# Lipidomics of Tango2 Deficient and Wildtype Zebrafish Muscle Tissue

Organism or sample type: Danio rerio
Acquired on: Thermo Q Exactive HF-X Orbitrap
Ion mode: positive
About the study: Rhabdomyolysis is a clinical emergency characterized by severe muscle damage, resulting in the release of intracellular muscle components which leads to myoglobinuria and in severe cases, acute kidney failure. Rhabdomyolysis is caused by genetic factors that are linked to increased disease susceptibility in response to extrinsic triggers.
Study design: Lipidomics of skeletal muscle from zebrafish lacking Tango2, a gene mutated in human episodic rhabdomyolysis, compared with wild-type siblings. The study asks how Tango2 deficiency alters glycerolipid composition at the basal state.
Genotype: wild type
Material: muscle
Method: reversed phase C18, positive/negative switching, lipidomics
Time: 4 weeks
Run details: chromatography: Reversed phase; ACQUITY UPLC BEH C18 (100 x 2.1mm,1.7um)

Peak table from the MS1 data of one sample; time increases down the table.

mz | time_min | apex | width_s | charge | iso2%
555.2364 | 1.91 | 2.6e6 | 28 | - | -
218.8732 | 1.91 | 2.2e6 | 12 | - | -
446.3267 | 1.98 | 4.9e6 | 15 | 1 | -
537.2257 | 1.98 | 4.0e6 | 23 | 1 | -
617.3569 | 1.98 | 3.2e6 | 11 | - | -
564.3061 | 2.00 | 2.3e7 | 19 | 1 | 6
580.2800 | 2.00 | 1.6e7 | 19 | 1 | -
505.2339 | 2.00 | 3.8e6 | 15 | 1 | -
499.2691 | 2.00 | 3.1e6 | 22 | - | -
298.3468 | 2.00 | 3.0e6 | 28 | 1 | -
548.3325 | 2.02 | 4.9e6 | 19 | 1 | -
524.3131 | 2.02 | 3.0e6 | 20 | - | -
1083.6424 | 2.02 | 2.9e6 | 9 | 1 | -
1059.6419 | 2.05 | 1.4e7 | 14 | 1 | -
1035.6415 | 2.07 | 3.1e7 | 9 | 1 | 21
422.3264 | 2.07 | 2.2e7 | 18 | 1 | 5
1057.6239 | 2.07 | 3.9e6 | 11 | 1 | -
1041.6495 | 2.07 | 3.2e6 | 9 | 1 | -
218.8764 | 2.07 | 3.1e6 | 11 | - | -
1109.6576 | 2.07 | 2.8e6 | 8 | 1 | -
556.2801 | 2.09 | 5.2e7 | 19 | 1 | 8
1085.6576 | 2.09 | 1.7e7 | 8 | 1 | 20
524.3325 | 2.09 | 1.6e7 | 18 | 1 | 6
500.3133 | 2.09 | 1.3e7 | 18 | 1 | -
481.2327 | 2.09 | 1.2e7 | 19 | 1 | -
1061.6545 | 2.09 | 4.4e6 | 26 | - | -
497.2068 | 2.09 | 4.1e6 | 20 | 1 | -
465.2596 | 2.09 | 2.5e6 | 18 | - | -
500.2776 | 2.11 | 9.9e6 | 16 | 1 | -
359.2579 | 2.11 | 7.0e6 | 18 | 1 | -
621.2740 | 2.11 | 5.5e6 | 29 | - | -
480.3082 | 2.11 | 5.1e6 | 19 | 1 | -
1011.6421 | 2.11 | 4.7e6 | 7 | 1 | -
581.2426 | 2.11 | 3.7e6 | 23 | 1 | -
267.1720 | 2.11 | 3.2e6 | 15 | 1 | -
530.3252 | 2.11 | 2.5e6 | 19 | 1 | -
505.3135 | 2.11 | 2.3e6 | 9 | - | -
341.3524 | 2.11 | 2.3e6 | 20 | 1 | -
900.5349 | 2.11 | 2.2e6 | 15 | 1 | 47
335.2579 | 2.13 | 2.2e7 | 18 | 1 | -
616.4627 | 2.13 | 3.3e6 | 22 | 1 | -
498.2588 | 2.16 | 2.9e6 | 19 | - | -
476.2772 | 2.18 | 1.9e7 | 19 | 1 | 5
399.2505 | 2.18 | 3.2e6 | 19 | 1 | -
539.2619 | 2.18 | 2.7e6 | 23 | - | -
468.3086 | 2.20 | 2.1e7 | 19 | 1 | 4
506.3243 | 2.20 | 1.3e7 | 24 | 1 | 5
572.4365 | 2.23 | 4.7e6 | 22 | - | -
582.2959 | 2.25 | 4.9e6 | 22 | 1 | 12
472.3425 | 2.25 | 2.8e6 | 16 | 1 | -
606.2958 | 2.27 | 1.7e7 | 22 | 1 | -
566.3220 | 2.27 | 8.7e6 | 22 | 1 | -
528.4105 | 2.27 | 7.2e6 | 22 | 1 | -
448.3422 | 2.27 | 4.4e6 | 20 | - | -
300.2896 | 2.27 | 3.0e6 | 19 | 1 | -
590.3218 | 2.29 | 3.2e7 | 20 | 1 | -
268.2635 | 2.29 | 9.1e6 | 22 | - | -
484.3845 | 2.29 | 7.0e6 | 20 | 1 | -
574.3482 | 2.29 | 6.9e6 | 20 | 1 | -
398.3264 | 2.29 | 5.1e6 | 18 | - | -
531.2482 | 2.29 | 5.0e6 | 20 | 1 | 9
1135.6736 | 2.29 | 4.2e6 | 9 | 1 | 35
550.3275 | 2.29 | 3.6e6 | 20 | - | -
371.3268 | 2.29 | 3.0e6 | 20 | 1 | -
1111.6740 | 2.29 | 2.5e6 | 12 | 1 | 28
1062.6601 | 2.29 | 2.4e6 | 11 | - | -
1087.6727 | 2.32 | 6.6e6 | 8 | 1 | 27
476.3132 | 2.32 | 2.2e6 | 14 | - | -
440.3581 | 2.36 | 7.3e6 | 19 | 1 | -
532.2803 | 2.36 | 5.7e6 | 20 | - | -
489.2273 | 2.36 | 4.0e6 | 20 | - | -
1013.6574 | 2.36 | 3.2e6 | 10 | 1 | 17
1063.6731 | 2.36 | 2.9e6 | 18 | 1 | -
500.3326 | 2.36 | 2.5e6 | 14 | 1 | -
545.3434 | 2.38 | 3.9e7 | 22 | 1 | 3
526.2930 | 2.38 | 1.9e7 | 18 | 1 | -
385.2737 | 2.38 | 1.3e7 | 19 | 1 | 5
332.3311 | 2.38 | 6.1e6 | 14 | 1 | -
396.3320 | 2.38 | 3.9e6 | 16 | 1 | -
379.3057 | 2.38 | 3.0e6 | 18 | 1 | -
335.2790 | 2.38 | 2.9e6 | 18 | 1 | -
386.3265 | 2.38 | 2.7e6 | 19 | 1 | -
401.2876 | 2.38 | 2.7e6 | 16 | 1 | -
353.1958 | 2.38 | 2.6e6 | 22 | 1 | -
355.3683 | 2.41 | 2.2e6 | 23 | 1 | -
504.3056 | 2.47 | 2.7e6 | 21 | - | -
482.3243 | 2.50 | 3.2e7 | 26 | 1 | 5
424.3422 | 2.52 | 1.2e7 | 18 | 1 | 6
502.3287 | 2.52 | 6.2e6 | 21 | 1 | -
483.2485 | 2.52 | 5.5e6 | 21 | 1 | 6
495.2947 | 2.52 | 5.2e6 | 23 | 1 | -
558.2959 | 2.54 | 1.6e7 | 21 | 1 | 10
526.3481 | 2.54 | 1.0e7 | 19 | 1 | 6
1039.6731 | 2.54 | 8.1e6 | 10 | 1 | 22
361.2736 | 2.54 | 4.3e6 | 21 | - | -
592.3335 | 2.54 | 2.8e6 | 34 | 1 | -
570.3535 | 2.57 | 4.0e7 | 43 | 1 | 7
651.2849 | 2.57 | 3.5e6 | 26 | - | -
502.2929 | 2.59 | 6.4e6 | 19 | 1 | -
540.2445 | 2.59 | 2.5e6 | 22 | 1 | -
326.3781 | 2.64 | 5.5e6 | 14 | 1 | -
639.2851 | 2.64 | 2.4e6 | 15 | 1 | -
337.2737 | 2.68 | 1.1e7 | 19 | 1 | -
478.2932 | 2.68 | 1.1e7 | 17 | 1 | 4
281.2952 | 2.75 | 6.0e6 | 22 | 1 | -
530.3222 | 2.75 | 2.2e6 | 27 | 1 | -
508.3402 | 2.78 | 4.8e7 | 26 | 1 | 4
546.3559 | 2.78 | 3.3e7 | 21 | 1 | 6
523.2671 | 2.80 | 9.3e6 | 20 | 1 | 7
539.2412 | 2.80 | 7.7e6 | 22 | - | -
282.2793 | 2.80 | 5.8e6 | 22 | 1 | -
653.3007 | 2.87 | 1.2e7 | 14 | 1 | 8
279.2796 | 2.87 | 1.1e7 | 22 | 1 | -
596.3715 | 2.87 | 4.6e6 | 21 | 1 | 8
543.3441 | 2.87 | 2.5e6 | 22 | - | -
485.2898 | 2.89 | 4.5e7 | 23 | 1 | -
284.3312 | 2.89 | 1.8e7 | 24 | 1 | 2
377.2688 | 2.92 | 4.1e6 | 20 | 1 | -
523.2460 | 2.94 | 2.9e7 | 23 | 1 | 8
383.2770 | 2.94 | 4.1e6 | 18 | 1 | -
491.2980 | 2.94 | 3.0e6 | 22 | - | -
644.4949 | 3.05 | 2.2e6 | 25 | - | -
376.3183 | 3.05 | 2.2e6 | 26 | - | -
507.2719 | 3.08 | 3.3e7 | 23 | 1 | -
400.3421 | 3.08 | 1.0e7 | 20 | 1 | -
502.3160 | 3.08 | 1.0e7 | 25 | 1 | -
475.2972 | 3.08 | 4.7e6 | 12 | 1 | -
251.0467 | 3.08 | 4.6e6 | 11 | - | -
359.2768 | 3.08 | 4.4e6 | 21 | - | -
353.2686 | 3.08 | 3.8e6 | 18 | 1 | -
487.2969 | 3.08 | 3.0e6 | 23 | 1 | -
704.4569 | 3.08 | 2.9e6 | 16 | 1 | -
261.2213 | 3.08 | 2.2e6 | 19 | - | -
995.5750 | 3.10 | 4.4e6 | 9 | 1 | -
600.4687 | 3.10 | 2.8e6 | 25 | - | -
363.1717 | 3.10 | 2.7e6 | 15 | - | -
1017.6884 | 3.12 | 2.5e7 | 13 | 1 | 19
991.6724 | 3.12 | 2.1e7 | 11 | 1 | 16
478.3294 | 3.12 | 1.2e7 | 20 | 1 | -
502.3477 | 3.12 | 1.1e7 | 22 | 1 | -
1111.5953 | 3.12 | 2.3e6 | 9 | 1 | -
518.3223 | 3.14 | 3.9e7 | 23 | 1 | -
534.2961 | 3.14 | 9.9e6 | 23 | 1 | -
1154.6211 | 3.14 | 5.8e6 | 8 | 1 | -
1138.6452 | 3.14 | 4.6e6 | 8 | 1 | -
1039.6693 | 3.14 | 2.3e6 | 16 | - | -
459.2483 | 3.17 | 8.0e6 | 20 | 1 | -
572.3722 | 3.17 | 6.7e6 | 22 | 1 | -
1143.5709 | 3.17 | 3.9e6 | 9 | 1 | -
443.2748 | 3.17 | 2.6e6 | 27 | 1 | -
1132.6376 | 3.17 | 2.4e6 | 12 | 1 | -
284.2947 | 3.17 | 2.2e6 | 23 | - | -
739.4299 | 3.19 | 3.4e6 | 28 | - | -
556.4406 | 3.19 | 2.9e6 | 9 | - | -
426.3576 | 3.21 | 2.2e7 | 20 | 1 | 6
752.3680 | 3.21 | 3.3e6 | 25 | - | -
512.4157 | 3.21 | 2.5e6 | 23 | - | -
218.8854 | 3.23 | 3.8e6 | 15 | - | -
528.3640 | 3.28 | 1.4e7 | 21 | - | -
1164.6633 | 3.28 | 8.3e6 | 11 | 1 | -
1180.6370 | 3.28 | 6.7e6 | 15 | 1 | 26
1649.4488 | 3.28 | 3.0e6 | 117 | - | -
559.2947 | 3.28 | 2.8e6 | 24 | - | -
1187.6797 | 3.28 | 2.5e6 | 20 | - | -
544.3374 | 3.30 | 5.0e7 | 21 | 1 | 5
1043.7040 | 3.30 | 2.2e7 | 9 | 1 | 19
1050.7494 | 3.30 | 1.3e7 | 9 | 1 | -
560.3115 | 3.30 | 1.2e7 | 21 | 1 | -
485.2636 | 3.30 | 1.0e7 | 11 | 1 | -
576.3660 | 3.30 | 5.3e6 | 24 | - | -
567.3537 | 3.30 | 4.5e6 | 11 | - | -
469.2899 | 3.30 | 3.0e6 | 12 | - | -
1158.6534 | 3.30 | 2.9e6 | 17 | 1 | -
313.2735 | 3.30 | 2.8e6 | 38 | - | -
504.3448 | 3.32 | 1.3e7 | 15 | 1 | -
218.8814 | 3.32 | 6.2e6 | 25 | - | -
336.3261 | 3.32 | 3.6e6 | 11 | - | -
972.6262 | 3.34 | 4.6e6 | 15 | 1 | -
1500.4114 | 3.34 | 4.5e6 | 117 | - | -
1062.5682 | 3.34 | 3.9e6 | 20 | - | -
360.3623 | 3.34 | 2.7e6 | 26 | - | -
643.3127 | 3.34 | 2.6e6 | 28 | - | -
1024.7340 | 3.37 | 4.5e6 | 15 | 1 | -
352.3209 | 3.37 | 2.9e6 | 23 | - | -
403.2842 | 3.39 | 1.7e7 | 20 | 1 | -
1045.5913 | 3.39 | 8.4e6 | 16 | 1 | -
409.2928 | 3.39 | 6.2e6 | 19 | 1 | -
311.2368 | 3.39 | 4.0e6 | 19 | - | -
335.2942 | 3.39 | 2.4e6 | 16 | - | -
425.2656 | 3.41 | 7.8e6 | 20 | 1 | -
1061.5642 | 3.41 | 5.8e6 | 21 | - | -
768.4011 | 3.41 | 3.5e6 | 24 | 1 | -
329.2474 | 3.41 | 2.4e6 | 15 | - | -
293.2260 | 3.41 | 2.4e6 | 15 | - | -
1926.9304 | 3.43 | 1.1e7 | 11 | 1 | 78
681.3442 | 3.43 | 5.6e6 | 25 | - | -
668.3483 | 3.43 | 2.8e6 | 20 | - | -
597.2384 | 3.43 | 2.5e6 | 21 | - | -
1279.6131 | 3.46 | 5.7e7 | 11 | 1 | 25
525.1803 | 3.46 | 5.5e7 | 16 | 1 | 6
